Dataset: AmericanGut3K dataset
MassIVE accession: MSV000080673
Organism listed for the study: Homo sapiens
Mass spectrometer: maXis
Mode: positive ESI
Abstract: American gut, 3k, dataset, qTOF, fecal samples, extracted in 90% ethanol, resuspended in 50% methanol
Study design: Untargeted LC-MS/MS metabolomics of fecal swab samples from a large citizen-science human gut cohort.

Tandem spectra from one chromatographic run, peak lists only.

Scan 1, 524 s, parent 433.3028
m/z: 90.9790 Int.: 183
m/z: 98.9843 Int.: 445
m/z: 133.0868 Int.: 82
m/z: 148.0740 Int.: 90
m/z: 164.9832 Int.: 87
m/z: 189.1086 Int.: 104
m/z: 193.0829 Int.: 90
m/z: 194.9955 Int.: 158
m/z: 197.0133 Int.: 214
m/z: 210.9902 Int.: 135
m/z: 213.0121 Int.: 214
m/z: 217.0027 Int.: 144
m/z: 248.0121 Int.: 132
m/z: 249.0695 Int.: 93
m/z: 254.8352 Int.: 85
m/z: 267.1753 Int.: 118
m/z: 283.0897 Int.: 87
m/z: 362.8270 Int.: 87
m/z: 387.1156 Int.: 93
m/z: 392.7885 Int.: 82
m/z: 401.2939 Int.: 87
m/z: 433.2988 Int.: 1000

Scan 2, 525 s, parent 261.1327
m/z: 113.9690 Int.: 85
m/z: 140.1082 Int.: 74
m/z: 164.0820 Int.: 77
m/z: 190.8732 Int.: 113
m/z: 192.8928 Int.: 74
m/z: 207.0189 Int.: 85
m/z: 235.1683 Int.: 102
m/z: 236.8772 Int.: 72
m/z: 241.8565 Int.: 61
m/z: 261.1338 Int.: 1000

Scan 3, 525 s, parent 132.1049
m/z: 86.0956 Int.: 1000
m/z: 87.0933 Int.: 51
m/z: 118.0811 Int.: 60
m/z: 121.9642 Int.: 65
m/z: 121.9859 Int.: 89

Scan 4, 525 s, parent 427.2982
m/z: 90.9777 Int.: 101
m/z: 95.0859 Int.: 97
m/z: 106.0708 Int.: 76
m/z: 177.1214 Int.: 69
m/z: 203.1261 Int.: 85
m/z: 224.1985 Int.: 82
m/z: 230.9380 Int.: 104
m/z: 240.1595 Int.: 60
m/z: 282.1527 Int.: 135
m/z: 291.1233 Int.: 88
m/z: 293.0334 Int.: 110
m/z: 341.7719 Int.: 79
m/z: 359.0390 Int.: 126
m/z: 362.2003 Int.: 85
m/z: 405.7217 Int.: 72
m/z: 409.4023 Int.: 107
m/z: 423.2283 Int.: 72
m/z: 424.3795 Int.: 79
m/z: 424.7864 Int.: 97
m/z: 425.4339 Int.: 91
m/z: 425.4688 Int.: 88
m/z: 427.3040 Int.: 1000

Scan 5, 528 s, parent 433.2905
m/z: 98.9834 Int.: 1000
m/z: 164.9868 Int.: 120
m/z: 179.0006 Int.: 199
m/z: 180.9853 Int.: 225
m/z: 190.9008 Int.: 221
m/z: 194.9983 Int.: 120
m/z: 197.0131 Int.: 307
m/z: 198.9926 Int.: 303
m/z: 200.9916 Int.: 124
m/z: 212.9758 Int.: 127
m/z: 213.0048 Int.: 240
m/z: 215.0006 Int.: 139
m/z: 229.0018 Int.: 244
m/z: 230.0041 Int.: 142
m/z: 231.0064 Int.: 127
m/z: 236.0242 Int.: 112
m/z: 248.0152 Int.: 169
m/z: 267.1747 Int.: 112
m/z: 281.1159 Int.: 154
m/z: 284.0910 Int.: 184
m/z: 285.0952 Int.: 142
m/z: 431.3083 Int.: 120

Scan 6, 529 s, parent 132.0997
m/z: 86.0954 Int.: 1000
m/z: 87.0995 Int.: 116
m/z: 97.0074 Int.: 72
m/z: 116.0624 Int.: 59
m/z: 132.1005 Int.: 533

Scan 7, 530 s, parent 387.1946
m/z: 80.9473 Int.: 93
m/z: 109.0643 Int.: 68
m/z: 126.1337 Int.: 54
m/z: 137.0997 Int.: 93
m/z: 151.1072 Int.: 48
m/z: 155.0932 Int.: 59
m/z: 163.9653 Int.: 62
m/z: 167.1464 Int.: 96
m/z: 245.7956 Int.: 85
m/z: 303.1472 Int.: 107
m/z: 311.0095 Int.: 82
m/z: 315.8250 Int.: 54
m/z: 330.3375 Int.: 68
m/z: 340.8332 Int.: 51
m/z: 358.9960 Int.: 76
m/z: 361.7986 Int.: 59
m/z: 365.0522 Int.: 93
m/z: 377.2305 Int.: 62
m/z: 385.2491 Int.: 332
m/z: 385.2898 Int.: 203
m/z: 387.1971 Int.: 1000

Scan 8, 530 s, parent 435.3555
m/z: 98.9840 Int.: 1000
m/z: 135.0685 Int.: 67
m/z: 177.1619 Int.: 89
m/z: 178.9995 Int.: 86
m/z: 180.9754 Int.: 114
m/z: 182.1757 Int.: 131
m/z: 184.0681 Int.: 75
m/z: 194.9980 Int.: 231
m/z: 198.9944 Int.: 233
m/z: 212.9678 Int.: 94
m/z: 213.0059 Int.: 178
m/z: 214.9841 Int.: 242
m/z: 229.0008 Int.: 189
m/z: 230.9575 Int.: 69
m/z: 247.0031 Int.: 67
m/z: 255.0580 Int.: 81
m/z: 267.0934 Int.: 103
m/z: 274.8470 Int.: 61
m/z: 295.1576 Int.: 67
m/z: 311.3158 Int.: 83
m/z: 433.1055 Int.: 92
m/z: 433.2997 Int.: 714

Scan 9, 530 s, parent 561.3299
m/z: 101.0544 Int.: 136
m/z: 152.9890 Int.: 90
m/z: 189.0702 Int.: 103
m/z: 190.9034 Int.: 319
m/z: 192.0692 Int.: 76
m/z: 201.1577 Int.: 66
m/z: 237.2162 Int.: 76
m/z: 252.2731 Int.: 66
m/z: 255.1679 Int.: 70
m/z: 256.9207 Int.: 106
m/z: 273.1524 Int.: 66
m/z: 282.2724 Int.: 66
m/z: 309.3224 Int.: 140
m/z: 310.3088 Int.: 236
m/z: 386.0727 Int.: 83
m/z: 397.3755 Int.: 96
m/z: 514.3364 Int.: 100
m/z: 515.3327 Int.: 103
m/z: 515.9211 Int.: 106
m/z: 559.3784 Int.: 1000
m/z: 559.5191 Int.: 312
m/z: 561.3281 Int.: 698

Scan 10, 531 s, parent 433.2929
m/z: 98.9835 Int.: 1000
m/z: 116.9945 Int.: 293
m/z: 119.0863 Int.: 201
m/z: 178.9970 Int.: 213
m/z: 179.0780 Int.: 230
m/z: 180.9812 Int.: 345
m/z: 182.9963 Int.: 322
m/z: 197.0085 Int.: 443
m/z: 198.0116 Int.: 230
m/z: 198.9917 Int.: 776
m/z: 199.9834 Int.: 253
m/z: 207.1056 Int.: 201
m/z: 213.0097 Int.: 362
m/z: 227.8476 Int.: 230
m/z: 228.9990 Int.: 299
m/z: 230.9787 Int.: 241
m/z: 232.9935 Int.: 218
m/z: 247.0108 Int.: 448
m/z: 268.0674 Int.: 265
m/z: 281.1072 Int.: 213
m/z: 283.1051 Int.: 259
m/z: 431.2590 Int.: 184

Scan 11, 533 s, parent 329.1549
m/z: 165.1222 Int.: 107
m/z: 195.0320 Int.: 70
m/z: 211.8873 Int.: 121
m/z: 214.8692 Int.: 70
m/z: 218.8662 Int.: 74
m/z: 234.9225 Int.: 114
m/z: 237.1455 Int.: 64
m/z: 252.1554 Int.: 84
m/z: 283.2937 Int.: 64
m/z: 285.8861 Int.: 77
m/z: 290.8295 Int.: 67
m/z: 297.1833 Int.: 77
m/z: 305.6780 Int.: 117
m/z: 306.9182 Int.: 144
m/z: 311.2366 Int.: 191
m/z: 327.1803 Int.: 57
m/z: 329.1587 Int.: 1000

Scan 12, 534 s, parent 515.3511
m/z: 95.0879 Int.: 112
m/z: 142.0267 Int.: 115
m/z: 170.9132 Int.: 75
m/z: 190.9062 Int.: 141
m/z: 213.1905 Int.: 112
m/z: 240.9885 Int.: 83
m/z: 283.2593 Int.: 95
m/z: 290.8259 Int.: 155
m/z: 302.8979 Int.: 80
m/z: 348.0186 Int.: 78
m/z: 395.1918 Int.: 80
m/z: 403.2418 Int.: 69
m/z: 427.3188 Int.: 98
m/z: 471.0912 Int.: 83
m/z: 481.9409 Int.: 83
m/z: 482.3298 Int.: 83
m/z: 494.3710 Int.: 89
m/z: 496.3032 Int.: 78
m/z: 498.2379 Int.: 75
m/z: 513.3343 Int.: 89
m/z: 513.3854 Int.: 75
m/z: 515.3531 Int.: 1000
